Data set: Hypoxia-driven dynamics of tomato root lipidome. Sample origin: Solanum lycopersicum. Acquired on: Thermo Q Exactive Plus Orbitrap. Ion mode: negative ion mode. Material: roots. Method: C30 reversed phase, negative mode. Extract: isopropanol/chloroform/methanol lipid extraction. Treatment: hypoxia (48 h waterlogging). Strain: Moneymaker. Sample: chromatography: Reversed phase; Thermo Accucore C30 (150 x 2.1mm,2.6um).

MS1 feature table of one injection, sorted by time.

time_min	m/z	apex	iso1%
38.45	160.990	7.4e4	-
38.45	115.915	6.8e4	-
38.47	100.925	4.7e5	6
38.47	118.926	3.9e5	-
38.47	131.914	3.8e5	12
38.47	130.928	2.7e5	-
38.47	118.935	1.7e5	-
38.47	161.918	1.4e5	-
38.47	144.866	9.3e4	-
38.47	144.916	9.2e4	-
38.47	115.915	8.9e4	-
38.47	144.928	8.2e4	-
38.47	328.810	6.6e4	-
38.47	158.923	6.6e4	-
38.50	218.877	4.2e5	-
38.50	117.918	4.2e5	-
38.50	221.878	4.0e5	-
38.50	228.905	3.0e5	-
38.50	312.836	2.9e5	23
38.50	190.888	2.7e5	-
38.50	159.978	2.5e5	-
38.50	184.889	1.7e5	-
38.50	188.887	1.5e5	-
38.50	192.890	1.2e5	-
38.50	186.887	1.0e5	-
38.50	326.888	1.0e5	-
38.50	328.831	9.9e4	-
38.50	115.880	8.3e4	-
38.53	224.880	3.9e5	-
38.53	335.856	2.7e5	-
38.53	330.857	2.5e5	15
38.53	242.906	2.3e5	-
38.53	115.879	1.1e5	-
38.53	115.923	9.8e4	-
38.53	116.887	8.5e4	-
38.55	336.856	4.6e5	15
38.55	156.980	4.5e5	5
38.55	334.855	3.3e5	-
38.55	333.856	3.0e5	-
38.55	160.973	2.4e5	-
38.55	260.899	1.7e5	-
38.55	351.907	1.5e5	24
38.55	117.924	1.4e5	-
38.55	275.896	1.3e5	-
38.55	236.083	1.1e5	-
38.55	189.888	9.5e4	-
38.55	115.915	9.4e4	-
38.55	202.857	8.0e4	-
38.55	193.038	7.8e4	-
38.55	246.824	6.1e4	-
38.55	243.906	5.8e4	-
38.58	256.906	3.1e5	-
38.58	147.920	2.3e5	-
38.58	148.918	1.8e5	-
38.58	228.853	1.5e5	-
38.58	148.938	1.1e5	-
38.58	418.876	8.6e4	-
38.58	160.978	8.4e4	-
38.58	379.938	7.5e4	27
38.58	245.849	6.4e4	-
38.61	101.932	4.4e5	6
38.61	201.858	3.0e5	-
38.61	130.928	2.7e5	-
38.61	198.864	1.5e5	-
38.61	144.928	8.4e4	-
38.61	116.968	7.6e4	-
38.63	216.853	2.2e5	-
38.63	115.924	1.0e5	-
38.63	144.916	8.9e4	-
38.65	260.844	7.3e4	-
38.66	102.930	1.1e5	-
38.66	363.944	1.1e5	-
38.66	115.959	1.0e5	13
38.66	193.931	9.5e4	24
38.66	144.978	9.0e4	-
38.66	113.023	8.2e4	-
38.70	335.912	4.0e5	26
38.70	343.853	6.1e4	-
38.73	160.978	6.2e4	-
38.73	100.924	3.3e5	-
38.78	115.878	9.5e4	-
38.78	362.876	5.9e4	-
38.81	101.932	3.3e5	-
38.82	144.928	7.1e4	-
38.84	115.879	9.1e4	-
38.84	144.865	8.1e4	-
38.86	115.915	8.4e4	-
38.86	100.925	2.9e5	-
38.88	144.917	8.3e4	-
38.89	115.961	7.7e4	-
38.90	147.920	2.0e5	-
38.90	115.879	9.0e4	-
38.90	115.916	8.6e4	-
38.92	113.023	6.2e4	-
38.93	193.931	8.8e4	-
38.93	144.917	8.1e4	-
39.01	115.924	8.8e4	-
39.02	100.925	2.7e5	-
39.02	293.176	1.1e5	10
39.03	116.924	5.8e4	-
39.04	144.917	9.4e4	-
39.07	156.980	2.6e5	-
39.07	148.938	8.1e4	-
39.07	144.978	7.6e4	-
39.10	116.923	5.4e4	-
39.11	115.915	7.9e4	-
39.11	193.931	6.7e4	-
39.15	115.915	8.7e4	-
39.16	130.928	2.3e5	-
39.16	115.959	8.5e4	-
39.16	148.938	8.0e4	-
39.19	117.918	3.8e5	-
39.19	144.978	7.4e4	-
39.24	144.917	7.8e4	-
39.24	115.960	7.2e4	-
39.25	131.914	2.5e5	-
39.26	115.915	7.1e4	-
39.27	144.867	6.6e4	-
39.28	115.915	7.9e4	-
39.28	193.931	7.0e4	-
39.29	144.917	7.9e4	-
39.32	117.918	3.3e5	-
39.32	115.879	7.7e4	-
39.32	144.865	6.8e4	-
39.37	115.916	6.9e4	-
39.38	130.928	2.0e5	-
39.38	144.928	8.1e4	-
39.38	115.915	7.5e4	-
39.38	116.924	5.6e4	-
39.38	115.959	8.6e4	-
39.38	144.917	7.8e4	-
39.41	117.918	3.8e5	-
39.41	114.933	3.3e5	-
39.41	100.925	2.8e5	-
39.41	115.960	8.3e4	-
39.41	144.978	7.7e4	13
39.41	113.023	6.6e4	-
39.45	133.922	4.6e5	-
39.45	130.928	2.0e5	-
39.46	115.915	6.8e4	-
39.48	115.879	7.7e4	-
39.49	133.922	4.5e5	-
39.53	193.931	6.3e4	-
39.55	118.925	2.7e5	-
39.55	100.924	2.5e5	-
39.55	130.928	1.8e5	-
39.58	133.922	4.1e5	-
39.58	115.915	7.8e4	-
39.59	115.960	7.1e4	-
39.61	115.879	7.3e4	-
39.63	133.922	4.2e5	-
39.63	193.931	8.2e4	-
39.64	130.928	1.9e5	-
39.68	115.959	7.4e4	-
39.73	133.922	4.5e5	-
39.73	100.924	2.4e5	-
39.73	147.920	1.8e5	-
39.73	144.916	8.8e4	-
39.76	115.960	8.0e4	-
39.76	115.880	7.5e4	-
39.77	117.918	3.5e5	-
39.77	117.924	1.1e5	-
39.77	101.923	8.2e4	-
39.77	115.915	7.9e4	-
39.79	115.916	7.4e4	-
39.79	116.924	6.2e4	-
39.80	144.917	7.7e4	-
39.81	115.961	5.8e4	-
39.82	133.922	4.4e5	-
39.82	144.928	8.3e4	-
39.82	115.878	8.0e4	-
39.82	148.938	8.2e4	-
39.85	115.959	7.9e4	13
39.86	193.931	6.8e4	-
39.90	130.928	1.9e5	-
39.90	144.928	7.1e4	-
39.93	148.938	8.0e4	-
39.93	113.023	7.9e4	-
39.94	100.925	2.7e5	-
39.94	147.920	1.6e5	-
39.94	144.917	8.6e4	-
39.95	115.916	7.5e4	-
39.97	115.880	6.7e4	-
39.97	144.867	6.5e4	-
39.97	101.940	1.3e5	-
39.98	117.918	3.2e5	-
39.98	101.932	2.9e5	-
39.98	147.920	1.6e5	-
39.99	130.928	2.1e5	-
39.99	115.960	7.2e4	-
39.99	144.978	7.1e4	-
40.00	193.931	6.7e4	-
40.01	133.922	4.3e5	-
40.02	100.925	2.5e5	-
40.06	117.918	3.0e5	-
40.06	193.931	6.5e4	-
40.06	100.924	2.5e5	-
40.07	115.915	7.0e4	-
40.08	144.980	6.2e4	-
40.11	144.917	7.6e4	-
40.14	115.878	5.5e4	-
40.14	117.918	3.4e5	-
40.14	193.931	6.5e4	-
40.15	115.959	7.6e4	-
40.16	101.940	1.5e5	-
40.16	144.978	7.1e4	-
40.16	113.023	7.0e4	-
40.17	114.933	2.2e5	-
40.19	101.923	8.3e4	-
40.21	117.935	4.5e5	-
40.21	117.918	3.1e5	-
40.21	114.933	3.0e5	-
40.21	147.920	1.6e5	-
40.21	115.915	7.7e4	-
40.21	144.916	7.7e4	-
40.21	115.879	6.9e4	-
40.21	144.866	6.8e4	-
40.23	115.925	5.9e4	-
40.24	144.928	7.4e4	-
40.25	115.960	6.8e4	-
40.25	144.979	6.4e4	-
40.26	115.915	6.3e4	-
40.29	144.917	7.3e4	-
40.30	144.864	5.4e4	-
40.31	115.879	8.0e4	-
40.32	115.915	7.0e4	-
40.34	133.922	4.2e5	-
40.34	113.023	6.8e4	-
40.36	117.918	2.9e5	-
40.37	100.924	2.5e5	-
40.39	117.918	3.1e5	-
40.39	144.929	6.3e4	-
40.39	115.880	6.0e4	-
40.46	115.915	6.8e4	-
40.47	117.918	2.9e5	-
40.47	144.866	7.7e4	-
40.47	115.879	7.5e4	-
40.50	131.914	2.4e5	-
40.50	144.928	6.7e4	-
40.52	100.924	2.8e5	-
40.52	115.915	7.5e4	-
40.55	133.922	3.7e5	-
40.55	130.928	2.0e5	-
40.57	100.925	2.6e5	-
40.57	113.023	7.5e4	-
40.57	115.959	7.4e4	13
40.58	117.918	3.2e5	-
40.58	193.931	8.3e4	-
40.58	148.938	7.6e4	-
40.59	117.924	9.6e4	-
40.59	144.928	7.0e4	-
40.60	115.961	5.7e4	-
40.61	133.922	4.2e5	-
40.62	144.917	7.9e4	-
40.62	115.915	7.6e4	-
40.66	131.914	2.3e5	-
40.66	116.924	5.5e4	-
40.67	144.865	7.5e4	-
40.67	115.879	7.2e4	-
40.70	173.925	2.2e5	-
40.70	147.920	1.7e5	-
40.70	101.940	1.6e5	-
40.71	133.922	4.0e5	-
40.71	117.918	3.2e5	-
40.71	114.933	2.9e5	-
40.73	113.023	7.0e4	-
40.77	116.924	6.0e4	-
40.79	148.918	1.3e5	-
40.79	115.880	6.9e4	-
40.82	133.922	3.8e5	-
40.82	115.915	6.6e4	-
40.82	115.916	5.6e4	-
40.83	144.917	7.4e4	-
40.83	115.960	7.2e4	-
40.83	144.979	7.0e4	-
40.83	193.931	6.2e4	-
40.90	115.878	6.2e4	12
40.91	193.931	7.2e4	-
40.91	144.865	6.0e4	-
40.92	117.918	2.9e5	-
40.92	144.917	7.0e4	-
40.92	144.978	6.6e4	-
40.93	115.916	6.9e4	-
40.95	133.922	3.8e5	-
40.97	115.960	7.0e4	-
40.97	144.979	6.9e4	-
